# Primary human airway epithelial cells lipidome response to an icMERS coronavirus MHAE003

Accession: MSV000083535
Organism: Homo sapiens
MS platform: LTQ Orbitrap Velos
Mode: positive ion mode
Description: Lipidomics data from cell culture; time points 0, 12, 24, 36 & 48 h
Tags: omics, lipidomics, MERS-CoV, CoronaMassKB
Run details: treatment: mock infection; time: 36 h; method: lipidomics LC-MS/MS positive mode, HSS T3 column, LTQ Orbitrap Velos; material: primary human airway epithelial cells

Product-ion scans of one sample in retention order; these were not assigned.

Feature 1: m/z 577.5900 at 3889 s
95.085 = 658, 97.101 = 647, 109.101 = 1000, 111.117 = 480, 121.101 = 399, 123.116 = 844, 125.095 = 275, 125.132 = 330, 129.091 = 224, 135.116 = 304, 137.132 = 501, 149.132 = 490, 151.148 = 387, 559.583 = 427

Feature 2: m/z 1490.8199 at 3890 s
513.721 = 622, 605.696 = 854, 800.950 = 125, 863.679 = 394, 877.096 = 550, 877.722 = 444, 1054.960 = 503, 1379.414 = 1000, 1406.542 = 500, 1433.168 = 561, 1446.396 = 744, 1459.249 = 597

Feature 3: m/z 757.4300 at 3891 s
184.138 = 164, 342.149 = 175, 365.407 = 172, 381.466 = 1000, 390.411 = 184, 392.438 = 151, 393.420 = 283, 625.850 = 130, 640.771 = 290, 697.701 = 167, 701.736 = 128, 739.044 = 461, 739.804 = 983, 740.518 = 635

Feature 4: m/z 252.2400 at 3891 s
113.087 = 32, 138.101 = 207, 140.121 = 187, 153.132 = 293, 155.120 = 55, 180.141 = 1000, 180.818 = 58, 195.162 = 110

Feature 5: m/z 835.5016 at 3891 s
109.101 = 55, 146.981 = 253, 184.073 = 352, 185.077 = 55, 264.268 = 274, 265.272 = 89, 280.298 = 87, 281.305 = 47, 292.299 = 1000, 293.302 = 466, 310.310 = 85, 311.314 = 92, 652.598 = 597, 748.484 = 121

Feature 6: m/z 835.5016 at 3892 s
264.231 = 56, 292.264 = 255, 293.299 = 93, 652.737 = 54, 654.720 = 434, 655.767 = 438, 656.833 = 87, 657.810 = 69, 672.763 = 106, 673.874 = 115, 748.737 = 63, 776.655 = 1000, 779.752 = 76, 817.960 = 161

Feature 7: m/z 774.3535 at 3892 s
184.103 = 1000, 185.130 = 66, 339.344 = 72, 364.415 = 82, 365.381 = 88, 378.247 = 60, 632.707 = 483, 633.750 = 507, 642.888 = 105, 713.898 = 111, 717.791 = 96, 731.730 = 100, 755.871 = 687, 756.876 = 357

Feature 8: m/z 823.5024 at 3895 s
184.068 = 72, 549.686 = 106, 640.697 = 86, 682.722 = 98, 764.059 = 173, 764.748 = 1000, 765.839 = 74, 766.870 = 54, 767.823 = 158, 778.885 = 64, 780.493 = 165, 804.861 = 105, 805.891 = 367, 806.723 = 341

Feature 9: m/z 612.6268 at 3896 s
262.210 = 358, 264.293 = 1000, 290.353 = 75, 355.071 = 341, 356.198 = 238, 357.138 = 516, 440.531 = 80, 554.619 = 88, 556.658 = 70, 577.809 = 64, 578.951 = 77, 593.786 = 179, 594.754 = 744, 595.684 = 218

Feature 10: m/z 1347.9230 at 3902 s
621.593 = 281, 721.125 = 396, 736.843 = 298, 761.819 = 336, 786.699 = 304, 839.009 = 379, 872.127 = 266, 981.456 = 313, 1022.055 = 343, 1061.816 = 234, 1218.137 = 290, 1314.989 = 295, 1316.124 = 282, 1330.381 = 1000

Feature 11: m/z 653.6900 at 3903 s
597.609 = 42, 616.856 = 66, 617.867 = 53, 634.913 = 982, 635.849 = 1000, 636.729 = 40

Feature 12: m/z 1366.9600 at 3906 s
689.404 = 541, 737.966 = 505, 792.653 = 526, 872.836 = 475, 970.063 = 532, 975.204 = 470, 1091.894 = 540, 1166.810 = 489, 1219.161 = 504, 1307.191 = 617, 1309.537 = 644, 1332.428 = 645, 1348.598 = 830, 1349.360 = 1000

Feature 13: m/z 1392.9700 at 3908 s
473.367 = 180, 548.730 = 199, 740.085 = 177, 792.964 = 258, 800.662 = 270, 817.622 = 457, 843.567 = 1000, 844.635 = 367, 845.580 = 555, 853.591 = 185, 854.637 = 190, 871.704 = 535, 872.609 = 742, 1287.308 = 195

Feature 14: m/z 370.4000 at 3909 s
195.128 = 34, 216.256 = 1000, 217.016 = 36, 282.352 = 222, 328.981 = 106, 353.260 = 75

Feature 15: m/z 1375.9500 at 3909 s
660.682 = 377, 677.653 = 371, 683.618 = 611, 754.545 = 498, 771.443 = 441, 789.774 = 954, 970.588 = 430, 1010.966 = 640, 1058.839 = 565, 1300.138 = 390, 1332.882 = 495, 1344.084 = 483, 1351.177 = 1000, 1358.233 = 523

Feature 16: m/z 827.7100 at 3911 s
184.023 = 676, 563.567 = 57, 571.638 = 72, 573.688 = 66, 575.542 = 123, 686.788 = 244, 701.508 = 51, 768.878 = 85, 769.896 = 89, 771.515 = 63, 781.809 = 47, 809.206 = 103, 809.889 = 1000, 810.906 = 123

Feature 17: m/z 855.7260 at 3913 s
184.019 = 1000, 713.909 = 72, 714.777 = 945, 742.893 = 182, 743.914 = 53, 768.599 = 38, 795.827 = 49, 796.758 = 246, 797.858 = 35, 837.189 = 56, 837.900 = 600, 838.837 = 34

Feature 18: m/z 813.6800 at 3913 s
184.024 = 1000, 208.018 = 38, 606.656 = 45, 628.583 = 46, 672.733 = 53, 715.713 = 39, 726.579 = 58, 732.663 = 70, 757.808 = 61, 764.708 = 53, 795.027 = 38, 795.816 = 376

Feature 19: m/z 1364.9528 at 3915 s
477.322 = 313, 488.568 = 701, 776.521 = 448, 806.682 = 705, 815.136 = 380, 826.749 = 443, 867.573 = 314, 903.738 = 413, 974.930 = 498, 1221.335 = 343, 1291.240 = 357, 1306.326 = 346, 1321.476 = 353, 1347.451 = 1000

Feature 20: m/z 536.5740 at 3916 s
281.111 = 136, 503.229 = 238, 517.709 = 93, 519.010 = 1000, 519.712 = 63

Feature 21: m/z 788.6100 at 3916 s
184.044 = 1000, 184.965 = 75, 364.371 = 34, 392.356 = 47, 393.405 = 50, 603.622 = 465, 647.864 = 51, 769.887 = 106, 770.834 = 187

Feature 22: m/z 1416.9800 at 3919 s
575.605 = 239, 825.573 = 458, 839.667 = 219, 843.700 = 1000, 853.677 = 630, 855.759 = 243, 871.599 = 627, 872.304 = 227, 1053.033 = 401, 1163.805 = 219, 1215.220 = 255, 1263.927 = 279, 1398.716 = 404, 1399.437 = 319

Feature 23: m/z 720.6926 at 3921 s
184.010 = 331, 450.296 = 96, 451.356 = 129, 577.554 = 95, 579.672 = 199, 633.777 = 68, 644.771 = 130, 660.761 = 66, 662.748 = 261, 684.871 = 108, 685.800 = 154, 701.842 = 164, 702.810 = 1000, 703.802 = 268

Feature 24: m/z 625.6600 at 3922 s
301.363 = 85, 569.558 = 217, 588.850 = 31, 589.832 = 48, 606.831 = 415, 607.798 = 1000

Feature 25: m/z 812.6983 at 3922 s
120.965 = 38, 184.073 = 1000, 207.997 = 238, 390.275 = 62, 423.382 = 347, 605.547 = 49

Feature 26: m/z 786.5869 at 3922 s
184.074 = 501, 364.298 = 765, 364.951 = 50, 392.347 = 1000, 393.266 = 33, 395.430 = 346, 423.456 = 390, 645.797 = 39, 768.154 = 78, 768.826 = 333

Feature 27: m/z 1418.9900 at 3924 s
547.521 = 192, 548.738 = 126, 825.590 = 373, 826.566 = 581, 843.547 = 771, 844.504 = 1000, 852.922 = 90, 853.601 = 474, 854.539 = 302, 871.465 = 898, 872.613 = 825, 873.589 = 93, 1054.296 = 90, 1165.005 = 151

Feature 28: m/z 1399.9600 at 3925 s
548.713 = 379, 549.545 = 244, 576.626 = 289, 577.860 = 343, 822.502 = 412, 823.684 = 798, 824.673 = 773, 825.638 = 454, 850.019 = 190, 850.891 = 483, 851.694 = 713, 852.641 = 1000, 853.594 = 419, 1119.819 = 215

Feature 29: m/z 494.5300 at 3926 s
434.482 = 102, 439.325 = 540, 475.651 = 455, 476.547 = 1000, 477.575 = 245

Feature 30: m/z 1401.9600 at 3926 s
487.548 = 492, 573.724 = 411, 734.671 = 461, 824.569 = 423, 833.021 = 344, 852.721 = 580, 982.954 = 447, 1141.127 = 312, 1256.419 = 569, 1270.228 = 678, 1288.414 = 323, 1368.278 = 370, 1383.627 = 1000, 1384.486 = 426
